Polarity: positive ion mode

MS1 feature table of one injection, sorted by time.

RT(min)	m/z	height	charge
16.12	616.595	3.1e1	-
16.12	540.545	2.9e1	-
16.12	567.578	2.7e1	-
16.12	565.560	2.2e1	-
16.12	615.562	2.1e1	-
16.12	145.958	2.1e1	-
16.12	186.985	2.0e1	-
16.12	520.493	1.2e1	-
16.12	101.507	1.1e1	-
16.13	690.699	2.4e1	-
16.13	613.550	1.1e1	-
16.13	618.606	3.2e1	-
16.13	182.959	2.3e1	-
16.13	494.471	1.8e1	-
16.13	555.580	1.7e1	-
16.13	656.607	1.5e1	-
16.13	694.694	1.0e1	-
16.14	243.885	3.4e1	-
16.14	520.493	1.2e1	-
16.14	312.318	1.2e1	-
16.14	542.458	9.7e0	-
16.15	606.604	4.8e1	-
16.15	521.493	2.5e1	-
16.15	586.544	2.1e1	-
16.15	653.606	1.4e1	-
16.15	170.160	9.1e0	-
16.16	608.625	4.0e1	-
16.16	301.297	3.3e1	-
16.16	607.589	3.1e1	-
16.16	540.552	2.8e1	-
16.16	551.533	2.1e1	-
16.16	575.537	2.1e1	-
16.16	631.602	1.7e1	-
16.16	224.200	1.0e1	-
16.16	294.283	8.1e0	-
16.17	250.185	4.3e1	-
16.17	228.200	2.3e1	-
16.17	182.192	2.3e1	-
16.17	668.667	1.9e1	-
16.17	508.488	1.7e1	-
16.17	718.726	1.4e1	-
16.18	634.617	3.1e1	-
16.18	672.647	2.9e1	-
16.18	526.542	2.4e1	-
16.18	663.666	1.8e1	-
16.18	509.482	1.3e1	-
16.18	730.718	1.2e1	-
16.19	143.963	4.1e1	-
16.19	554.566	3.6e1	-
16.19	112.521	2.5e1	-
16.19	136.027	1.5e1	-
16.19	584.609	1.5e1	-
16.19	700.664	1.3e1	-
16.19	687.675	1.0e1	-
16.19	576.553	3.4e1	-
16.19	678.694	2.3e1	-
16.19	639.674	1.4e1	-
16.20	608.610	4.7e1	-
16.20	632.611	3.4e1	-
16.20	103.963	2.1e1	-
16.20	927.238	2.0e1	-
16.20	339.350	1.9e1	-
16.20	468.454	1.0e1	-
16.20	436.374	8.4e0	-
16.21	651.657	1.9e1	-
16.22	664.664	3.1e1	-
16.23	548.528	3.0e1	-
16.23	538.544	2.8e1	-
16.24	618.598	4.0e1	-
16.24	574.543	2.8e1	-
16.24	579.580	2.7e1	-
16.24	553.541	2.4e1	-
16.24	565.548	2.1e1	-
16.24	533.492	1.3e1	-
16.24	497.492	1.0e1	-
16.24	643.222	3.7e1	-
16.24	223.990	2.0e1	-
16.24	535.508	1.8e1	-
16.24	217.109	1.4e1	-
16.24	215.140	1.0e1	-
16.24	681.728	5.1e0	-
16.25	620.612	4.5e1	-
16.25	578.581	3.9e1	-
16.25	552.550	3.2e1	-
16.25	371.110	2.6e1	-
16.25	512.517	2.5e1	-
16.25	617.594	2.1e1	-
16.25	145.960	1.9e1	-
16.25	186.980	1.8e1	-
16.25	670.627	1.5e1	-
16.25	391.293	1.5e1	-
16.25	480.435	1.3e1	-
16.26	602.575	3.2e1	-
16.26	550.537	3.2e1	-
16.26	674.666	2.3e1	-
16.26	567.579	2.3e1	-
16.26	229.148	1.2e1	-
16.26	531.397	1.2e1	-
16.26	667.707	9.5e0	-
16.26	102.075	9.1e0	-
16.26	102.098	6.2e0	-
16.27	662.667	3.0e1	-
16.27	623.632	2.6e1	-
16.27	140.997	2.3e1	-
16.27	522.516	2.2e1	-
16.27	583.600	1.9e1	-
16.27	927.262	1.8e1	-
16.27	101.510	1.1e1	-
16.28	621.602	2.2e1	-
16.28	635.618	2.2e1	-
16.28	643.605	2.1e1	-
16.29	562.540	3.3e1	-
16.29	593.592	3.0e1	-
16.29	581.582	2.7e1	-
16.29	595.602	2.7e1	-
16.29	616.576	2.4e1	-
16.29	649.649	2.1e1	-
16.29	599.540	1.6e1	-
16.30	594.605	4.4e1	-
16.30	319.308	4.0e1	-
16.30	549.532	2.2e1	-
16.30	112.086	9.1e0	-
16.30	101.010	7.1e0	-
16.30	566.571	4.9e1	1
16.30	512.530	2.2e1	-
16.30	560.515	2.0e1	-
16.30	647.623	2.0e1	-
16.30	614.580	1.8e1	-
16.30	245.887	1.5e1	-
16.30	507.477	1.1e1	-
16.30	726.697	9.1e0	-
16.31	590.566	4.2e1	-
16.31	524.523	2.8e1	-
16.31	656.617	1.6e1	-
16.31	475.399	6.1e0	-
16.32	580.577	4.9e1	-
16.32	628.612	2.0e1	-
16.33	552.560	3.2e1	-
16.33	141.986	2.6e1	-
16.33	406.337	2.3e1	-
16.33	629.584	2.1e1	-
16.34	618.590	3.0e1	-
16.34	641.588	1.5e1	-
16.34	597.629	1.3e1	-
16.34	532.514	1.2e1	-
16.34	627.578	1.2e1	-
16.35	604.580	3.8e1	-
16.35	553.553	2.4e1	-
16.35	637.637	2.3e1	-
16.35	663.644	1.5e1	-
16.35	551.529	1.5e1	-
16.35	598.656	1.4e1	-
16.35	591.577	2.5e1	-
16.35	443.342	1.6e1	-
16.35	702.669	1.4e1	-
16.35	124.083	1.2e1	-
16.36	541.586	6.5e0	-
16.36	499.526	6.1e0	-
16.37	603.559	2.1e1	-
16.37	656.597	1.4e1	-
16.37	691.714	1.2e1	-
16.38	578.566	3.7e1	-
16.38	608.617	3.6e1	-
16.38	550.545	3.5e1	-
16.38	579.568	2.8e1	-
16.38	182.968	2.4e1	-
16.38	555.567	1.7e1	-
16.38	527.565	9.3e0	-
16.38	752.749	5.9e0	-
16.39	602.582	3.0e1	-
16.39	563.543	2.8e1	-
16.39	619.600	2.2e1	-
16.39	551.540	2.1e1	-
16.39	633.629	2.1e1	-
16.39	694.698	1.8e1	-
16.39	720.715	1.7e1	-
16.39	523.509	1.1e1	-
16.39	530.496	6.1e0	-
16.40	111.520	1.4e1	-
16.40	657.593	1.2e1	-
16.41	243.889	2.5e1	-
16.41	170.099	1.5e1	-
16.41	572.517	1.3e1	-
16.42	622.619	4.0e1	-
16.42	612.196	3.8e1	-
16.42	102.073	8.3e0	-
16.43	539.537	1.8e1	-
16.43	661.666	1.7e1	-
16.43	149.930	8.8e0	-
16.43	112.113	8.7e0	-
16.43	715.194	8.1e0	-
16.43	516.475	7.1e0	-
16.44	578.582	4.3e1	-
16.44	562.555	3.4e1	-
16.44	538.539	2.4e1	-
16.44	686.649	2.4e1	-
16.45	184.987	2.7e1	-
16.45	673.642	1.6e1	-
16.45	600.557	1.6e1	-
16.46	648.638	3.5e1	-
16.46	634.638	3.4e1	-
16.46	630.593	2.9e1	-
16.46	602.561	2.9e1	-
16.46	631.591	2.6e1	-
16.46	102.093	2.0e1	-
16.46	613.191	1.7e1	-
16.46	146.983	4.2e1	-
16.46	593.589	2.2e1	-
16.46	637.637	2.1e1	-
16.46	575.538	2.0e1	-
16.46	629.574	1.8e1	-
16.46	599.536	1.0e1	-
16.47	594.609	4.9e1	-
16.47	608.612	3.5e1	-
16.47	273.171	2.9e1	-
16.47	646.633	2.8e1	-
16.47	565.548	2.3e1	-
16.47	586.539	1.8e1	-
16.47	704.711	1.5e1	-
16.48	624.200	1.6e1	-
16.48	617.568	1.5e1	-
16.48	506.470	1.3e1	-
16.49	112.020	4.4e1	-
16.49	102.131	3.8e1	-
16.49	635.632	3.0e1	-
16.49	588.552	2.6e1	-
16.49	574.537	2.4e1	-
16.49	619.449	1.0e1	-
16.49	124.088	1.0e1	-
16.49	710.712	8.1e0	-
16.50	596.614	2.9e1	-
16.50	182.195	2.9e1	-
16.50	675.667	1.6e1	-
16.50	663.497	1.5e1	-
16.50	544.479	1.1e1	-
16.50	112.085	8.1e0	-
16.51	580.586	4.1e1	-
16.51	632.613	3.0e1	-
16.51	605.590	2.6e1	-
16.51	644.618	2.3e1	-
16.51	250.179	1.9e1	-
16.51	540.547	1.8e1	-
16.51	498.513	1.5e1	-
16.51	677.626	1.4e1	-
16.51	730.736	1.3e1	-
16.51	105.957	1.2e1	-
16.51	145.954	1.2e1	-
16.51	145.992	5.1e0	-
16.52	610.638	2.3e1	-
16.52	601.549	1.8e1	-
16.52	627.548	1.6e1	-
16.52	573.534	1.2e1	-
16.52	503.446	6.9e0	-
16.52	456.450	5.1e0	-
16.52	552.561	3.9e1	-
16.52	549.530	2.5e1	-
16.52	587.519	1.8e1	-
16.52	563.536	1.7e1	-
16.52	170.104	1.1e1	-
16.53	632.628	3.4e1	-
16.53	273.175	3.1e1	-
16.53	103.960	2.6e1	-
16.53	616.572	2.1e1	-
16.53	629.567	1.8e1	-
16.54	629.581	2.8e1	-
16.54	649.631	1.9e1	-
16.54	570.467	1.7e1	-
16.54	613.553	1.3e1	-
16.54	498.502	1.0e1	-
16.55	184.991	2.3e1	-
16.55	669.619	1.2e1	-
16.55	111.519	9.1e0	-
16.56	636.645	3.2e1	-
16.56	182.191	2.8e1	-
16.56	630.607	2.5e1	-
16.56	572.532	1.4e1	-
16.56	149.029	1.3e1	-
16.56	673.646	1.2e1	-
16.56	683.588	1.0e1	-
16.56	734.763	5.1e0	-
16.57	595.583	1.8e1	-
16.57	145.958	8.1e0	-
16.57	215.131	2.1e1	-
16.57	236.173	7.1e0	-
16.58	406.335	2.3e1	-
16.58	737.706	8.1e0	-
16.58	186.979	7.1e0	-
16.59	579.577	2.5e1	-
16.59	600.547	1.8e1	-
16.59	452.424	6.1e0	-
16.60	634.632	3.6e1	-
16.60	592.578	3.4e1	-
16.60	650.680	2.6e1	-
16.60	621.615	2.3e1	-
16.60	567.553	1.9e1	-
16.60	507.461	1.1e1	-
16.61	146.986	3.9e1	-
16.61	550.541	2.6e1	-
16.61	721.700	8.1e0	-
16.61	482.841	6.8e0	-
16.62	620.609	2.9e1	-
16.62	619.588	2.5e1	-
16.62	631.583	1.7e1	-
16.62	585.510	1.6e1	-
16.62	112.091	1.3e1	-
16.62	742.712	9.7e0	-
16.62	555.577	8.1e0	-
16.63	534.506	2.0e1	-
16.63	643.593	1.5e1	-
16.63	136.023	1.2e1	-
16.63	171.156	9.1e0	-
16.63	614.571	2.3e1	-
16.63	514.531	1.0e1	-
16.63	499.503	8.1e0	-
16.64	167.035	4.7e1	-
16.64	436.357	4.4e1	-
16.64	616.589	2.8e1	-
16.64	596.600	2.2e1	-
16.64	493.250	6.8e0	-
16.65	552.549	3.5e1	-
16.65	563.544	1.7e1	-
16.65	626.664	1.5e1	-
16.66	678.688	2.4e1	-
16.67	783.586	3.9e1	-
16.67	580.588	3.7e1	-
16.67	634.637	3.2e1	-
16.67	676.678	2.0e1	-
16.67	567.582	1.6e1	-
16.67	105.959	1.3e1	-
16.67	684.654	1.0e1	-
16.67	732.764	1.0e1	-
16.68	579.561	2.8e1	-
16.68	674.652	2.4e1	1
16.68	556.580	1.1e1	-
16.68	554.577	2.8e1	-
16.68	273.169	2.5e1	-
16.68	597.620	2.3e1	-
16.68	643.575	1.1e1	-
16.68	359.245	1.1e1	-
16.68	141.001	8.1e0	-
16.69	632.604	3.6e1	1
16.69	359.232	1.2e1	-
16.69	479.423	6.8e0	-
16.70	524.513	2.1e1	-
16.70	638.671	1.7e1	-
16.70	399.310	1.6e1	-
16.70	124.088	1.4e1	-
16.70	583.595	1.3e1	-
16.70	558.521	1.2e1	-
16.70	139.997	1.2e1	-
16.71	613.542	1.6e1	-
16.72	550.534	2.6e1	-
16.72	487.367	1.7e1	-
16.72	654.645	1.6e1	-
16.72	625.632	1.3e1	-
16.73	645.609	1.6e1	-
16.73	486.508	8.1e0	-
16.74	621.613	2.6e1	-
16.74	438.394	1.4e1	-
16.74	532.502	1.1e1	-
16.74	744.615	7.2e0	-
16.74	588.544	1.9e1	-
16.74	678.700	1.9e1	-
16.74	143.966	1.6e1	-
16.74	512.533	1.6e1	-
16.74	111.518	7.1e0	-
16.75	648.639	3.7e1	-
16.75	634.624	3.1e1	-
16.75	662.656	3.0e1	-
16.75	624.643	2.8e1	-
16.75	591.570	2.7e1	-
16.75	647.629	1.9e1	-
16.75	649.658	1.8e1	-
16.75	724.737	6.1e0	-
16.76	588.557	2.2e1	-
16.76	251.187	5.2e0	-
16.77	566.576	3.1e1	-
16.77	565.557	2.2e1	-
16.77	611.649	1.5e1	-
16.77	556.569	1.4e1	-
16.77	484.489	1.1e1	-
16.77	712.663	1.1e1	-
16.78	646.627	2.8e1	-
16.78	103.963	1.9e1	-
16.79	273.174	3.6e1	-
16.79	663.660	2.2e1	-
16.79	575.534	1.5e1	-
16.79	499.524	8.1e0	-
16.79	596.617	3.2e1	-
16.79	182.198	2.7e1	-
16.79	250.181	2.0e1	-
16.79	534.501	1.9e1	-
16.79	535.505	1.3e1	-
16.79	136.021	1.1e1	-
16.79	170.099	7.6e0	-
16.80	531.377	1.0e1	-
16.81	608.616	3.4e1	-
16.81	651.655	2.2e1	-
16.81	399.314	2.0e1	-
16.81	691.653	1.4e1	-
